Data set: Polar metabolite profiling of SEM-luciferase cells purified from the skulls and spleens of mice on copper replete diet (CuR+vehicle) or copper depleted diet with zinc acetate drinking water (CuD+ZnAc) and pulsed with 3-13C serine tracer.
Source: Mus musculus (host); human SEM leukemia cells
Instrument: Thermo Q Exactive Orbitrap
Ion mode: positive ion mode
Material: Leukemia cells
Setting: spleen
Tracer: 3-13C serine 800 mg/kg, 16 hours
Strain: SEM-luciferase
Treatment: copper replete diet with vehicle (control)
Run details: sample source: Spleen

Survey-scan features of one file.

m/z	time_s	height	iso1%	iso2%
358.081	584	3.4e5	-	-
232.136	584	3.1e5	-	-
372.021	584	2.8e5	-	-
162.112	584	2.2e5	-	-
157.079	584	2.1e5	-	-
184.064	585	4.1e5	-	-
205.189	585	2.3e5	-	-
210.074	585	2.1e5	-	-
129.018	585	1.4e5	-	-
473.235	585	1.3e5	-	-
804.048	586	5.4e5	-	-
663.026	586	4.6e5	-	-
156.080	586	1.5e5	-	-
142.038	586	1.4e5	-	-
432.255	586	1.4e5	-	-
221.074	587	5.7e5	-	-
161.992	587	2.7e5	-	-
217.079	587	2.0e5	-	-
214.069	587	2.0e5	-	-
297.073	587	1.9e5	-	-
543.990	587	1.9e5	-	-
752.483	587	1.8e5	-	-
185.091	587	1.6e5	-	-
234.104	587	1.4e5	-	-
347.058	587	1.1e5	-	-
844.408	588	2.6e5	-	-
119.085	588	2.0e5	-	-
251.179	588	2.0e5	-	-
597.966	588	1.9e5	-	-
614.450	588	1.6e5	-	-
112.095	588	1.5e5	-	-
449.993	588	1.4e5	-	-
290.231	588	1.4e5	-	-
386.143	588	1.3e5	-	-
325.063	588	1.3e5	-	-
245.188	588	1.2e5	-	-
96.080	588	1.2e5	-	-
422.956	589	3.8e5	-	-
419.091	589	1.4e5	-	-
104.103	591	8.3e5	-	-
400.954	591	2.1e5	-	-
500.939	591	1.9e5	-	-
328.096	591	1.5e5	-	-
160.180	591	1.4e5	-	-
201.963	591	1.3e5	-	-
211.069	591	1.0e5	-	-
465.049	592	1.1e6	12	-
203.006	592	5.2e5	-	-
299.958	592	2.9e5	-	-
300.972	592	2.5e5	-	-
466.067	592	2.4e5	-	-
302.988	592	2.0e5	-	-
606.063	592	1.9e5	-	-
491.978	592	1.9e5	-	-
475.066	592	1.8e5	-	-
115.050	592	1.6e5	-	-
506.224	592	1.5e5	-	-
96.044	592	1.3e5	-	-
414.862	592	1.2e5	-	-
155.081	592	1.1e5	-	-
209.043	592	1.1e5	-	-
409.090	593	2.0e5	-	-
104.079	593	1.8e5	-	-
396.177	593	1.7e5	-	-
403.097	593	1.7e5	-	-
185.989	594	5.1e5	-	-
476.064	594	3.1e5	-	-
283.958	594	2.4e5	-	-
243.020	594	1.8e5	-	-
350.310	594	1.8e5	-	-
379.917	594	1.5e5	-	-
402.982	594	1.4e5	-	-
321.938	594	1.2e5	-	-
199.143	594	1.1e5	-	-
324.078	594	1.0e5	-	-
112.075	594	9.6e4	-	-
248.081	595	4.2e5	-	-
402.034	595	3.1e5	-	-
116.143	595	2.1e5	-	-
357.039	595	2.0e5	-	-
221.014	595	1.7e5	-	-
457.900	595	1.7e5	-	-
245.060	595	1.6e5	-	-
472.101	595	1.6e5	-	-
513.944	595	1.5e5	-	-
245.107	595	1.5e5	-	-
180.065	595	1.4e5	-	-
186.112	595	1.4e5	-	-
388.235	595	1.3e5	-	-
502.915	595	1.2e5	-	-
703.541	595	1.2e5	-	-
130.086	595	1.1e5	-	-
207.016	595	1.0e5	-	-
294.092	596	5.4e5	-	-
264.083	596	1.8e5	-	-
357.917	596	1.4e5	-	-
256.169	596	1.4e5	-	-
353.091	596	1.4e5	-	-
187.180	596	1.2e5	-	-
305.097	596	1.1e5	-	-
